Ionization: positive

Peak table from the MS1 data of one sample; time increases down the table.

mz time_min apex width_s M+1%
267.125 9.44 3.6e1 11 -
184.981 9.44 3.5e1 8 -
182.976 9.45 4.2e1 3 -
159.969 9.46 3.6e1 6 -
186.959 9.56 1.1e2 31 -
159.966 9.56 3.1e1 24 -
171.993 9.56 3.3e1 17 -
141.961 9.57 7.8e1 53 -
149.955 9.57 4.2e1 28 -
154.990 9.58 6.1e1 19 -
169.978 9.60 3.2e1 16 -
139.989 9.64 3.4e1 15 -
242.281 9.64 3.1e1 8 -
184.986 9.72 3.4e1 9 -
154.989 9.72 5.1e1 2 -
111.985 9.72 3.7e1 7 -
115.965 9.72 3.3e1 46 -
102.014 9.75 3.6e1 18 -
182.984 9.77 4.8e1 5 -
171.993 9.77 3.1e1 23 -
154.991 9.78 5.1e1 4 -
141.961 9.79 8.5e1 16 -
242.286 9.79 3.5e1 8 -
139.991 9.81 3.6e1 12 -
139.988 9.89 4.1e1 22 -
159.969 9.91 3.0e1 4 -
128.953 9.96 7.2e1 64 -
297.245 9.98 3.3e1 16 -
346.296 9.99 9.9e1 16 -
191.180 10.00 5.8e1 11 -
135.118 10.00 4.6e1 28 -
337.236 10.00 3.9e1 19 -
376.310 10.00 3.9e1 4 26
186.961 10.00 9.1e1 4 -
184.987 10.02 3.6e1 10 -
111.983 10.03 3.7e1 5 -
141.960 10.04 7.4e1 8 -
159.967 10.05 3.3e1 7 -
182.977 10.06 6.0e1 8 -
341.267 10.07 4.2e1 4 -
381.266 10.09 4.9e1 7 -
390.321 10.11 9.3e1 12 -
376.306 10.11 6.6e1 23 -
381.260 10.12 4.3e1 4 -
111.985 10.12 3.4e1 10 -
141.961 10.15 7.6e1 39 -
381.268 10.21 4.3e1 9 -
346.297 10.27 7.1e1 23 -
354.287 10.27 5.8e1 24 -
184.987 10.28 3.7e1 9 -
186.960 10.32 1.0e2 28 -
154.992 10.32 5.4e1 5 -
337.238 10.34 3.0e1 5 -
368.303 10.36 3.1e1 11 -
381.261 10.43 3.2e1 3 -
139.987 10.44 4.5e1 18 -
135.118 10.45 3.3e1 15 -
184.986 10.46 3.4e1 4 -
153.955 10.49 3.2e1 2 -
151.953 10.49 3.0e1 23 -
149.955 10.52 4.9e1 66 -
184.983 10.53 4.3e1 3 -
368.297 10.53 3.6e1 5 -
154.992 10.54 5.2e1 11 -
346.296 10.60 3.4e1 6 -
376.314 10.60 3.1e1 5 -
186.961 10.60 8.9e1 27 -
390.322 10.65 6.3e1 8 -
130.967 10.68 6.9e1 12 -
139.987 10.68 4.4e1 5 -
354.290 10.68 4.2e1 5 -
182.971 10.69 4.8e1 7 -
141.964 10.72 7.5e1 6 -
184.986 10.78 4.7e1 19 -
111.984 10.81 3.2e1 14 -
354.284 10.82 5.6e1 21 -
184.982 10.82 4.0e1 4 -
139.989 10.83 5.5e1 16 -
141.962 10.88 6.9e1 11 -
111.521 10.97 3.6e1 34 -
154.996 10.99 4.0e1 4 -
184.983 11.00 4.5e1 3 -
128.952 11.04 5.3e1 35 -
184.987 11.05 5.9e1 10 -
141.965 11.07 7.3e1 9 -
182.973 11.08 6.9e1 3 -
186.960 11.10 7.8e1 8 -
149.955 11.12 5.4e1 25 -
111.983 11.12 3.3e1 10 -
182.973 11.17 5.5e1 5 -
102.014 11.18 3.4e1 8 -
184.986 11.23 5.0e1 10 -
153.953 11.23 3.2e1 8 -
182.961 11.25 3.7e1 5 -
158.004 11.26 9.2e1 27 -
154.990 11.36 5.9e1 24 -
186.963 11.40 7.2e1 13 -
139.991 11.47 4.9e1 3 -
115.966 11.51 3.1e1 29 -
141.961 11.53 7.4e1 28 -
186.963 11.54 7.5e1 6 -
186.959 11.57 5.9e1 4 -
184.985 11.57 5.6e1 6 -
335.279 11.59 3.4e1 24 -
154.993 11.62 5.5e1 9 -
128.955 11.63 4.2e1 6 -
140.995 11.64 3.1e1 3 -
141.964 11.64 6.4e1 6 -
154.987 11.65 4.4e1 3 -
151.953 11.66 3.3e1 35 -
128.953 11.70 3.9e1 6 -
616.472 11.70 3.4e1 7 -
498.406 11.71 3.0e1 6 -
223.989 11.74 3.4e1 14 -
484.387 11.75 8.1e1 3 -
529.423 11.75 3.2e1 5 -
141.961 11.75 7.3e1 24 -
616.464 11.77 4.1e1 7 -
528.418 11.78 9.0e1 7 -
154.989 11.78 5.2e1 3 -
140.997 11.79 3.1e1 8 -
467.361 11.80 3.2e1 11 -
335.283 11.81 6.5e1 7 -
184.988 11.81 5.7e1 19 -
485.390 11.81 3.4e1 15 -
186.961 11.82 7.3e1 9 -
149.956 11.83 5.3e1 13 -
154.992 11.84 5.1e1 7 -
572.437 11.85 7.0e1 16 42
498.406 11.85 4.1e1 10 -
151.952 11.85 3.3e1 17 -
454.375 11.86 4.4e1 8 -
291.254 11.86 3.0e1 9 -
158.004 11.86 9.7e1 55 -
528.413 11.87 1.1e2 24 -
139.989 11.87 6.2e1 22 -
184.985 11.87 6.0e1 4 13
379.311 11.89 4.1e1 13 -
542.432 11.89 3.8e1 15 -
484.390 11.91 1.0e2 7 -
335.279 11.95 6.1e1 9 -
529.419 11.96 3.3e1 11 -
184.985 11.97 5.3e1 3 -
542.433 11.98 3.9e1 4 -
423.332 11.99 3.2e1 12 -
151.955 12.00 4.0e1 6 -
485.388 12.02 5.4e1 7 -
223.991 12.02 3.3e1 9 -
366.324 12.03 5.1e1 13 -
184.985 12.04 6.0e1 3 -
128.953 12.04 3.7e1 44 -
572.441 12.06 7.5e1 19 -
529.415 12.06 4.4e1 7 -
335.280 12.07 6.5e1 23 -
424.352 12.08 3.6e1 5 -
498.397 12.09 6.4e1 7 40
140.998 12.09 3.2e1 17 -
616.471 12.10 4.2e1 15 39
529.420 12.11 3.8e1 6 -
153.956 12.11 3.5e1 12 -
184.988 12.12 6.3e1 6 -
410.351 12.12 5.9e1 9 -
151.956 12.12 3.6e1 4 -
357.258 12.13 3.0e1 23 -
130.966 12.15 3.1e1 5 -
396.336 12.16 5.5e1 7 -
186.966 12.18 6.5e1 9 -
184.984 12.19 6.6e1 3 -
616.463 12.19 4.3e1 4 -
485.383 12.19 3.4e1 4 -
143.960 12.19 3.2e1 6 -
380.329 12.19 3.7e1 13 -
542.429 12.21 4.9e1 24 -
498.396 12.22 6.3e1 4 -
441.364 12.22 3.6e1 5 31
151.952 12.22 3.2e1 6 -
423.330 12.23 4.5e1 17 -
139.991 12.24 7.2e1 6 -
366.321 12.24 5.5e1 11 28
140.999 12.24 3.1e1 6 -
410.348 12.24 6.8e1 32 -
401.289 12.24 3.9e1 21 -
143.963 12.25 3.2e1 4 -
149.956 12.26 6.6e1 31 -
396.337 12.26 6.5e1 4 -
498.407 12.26 5.5e1 5 40
572.443 12.27 7.3e1 9 46
141.960 12.27 6.1e1 7 -
454.375 12.30 7.6e1 30 -
380.324 12.30 4.4e1 8 -
101.070 12.30 3.1e1 5 -
441.357 12.31 3.8e1 7 -
401.291 12.32 3.4e1 9 -
396.334 12.33 7.7e1 15 -
556.440 12.33 3.1e1 2 -
379.307 12.34 6.1e1 38 -
366.318 12.35 4.6e1 9 -
223.990 12.35 4.1e1 15 -
153.957 12.36 3.5e1 4 -
349.297 12.36 3.0e1 23 -
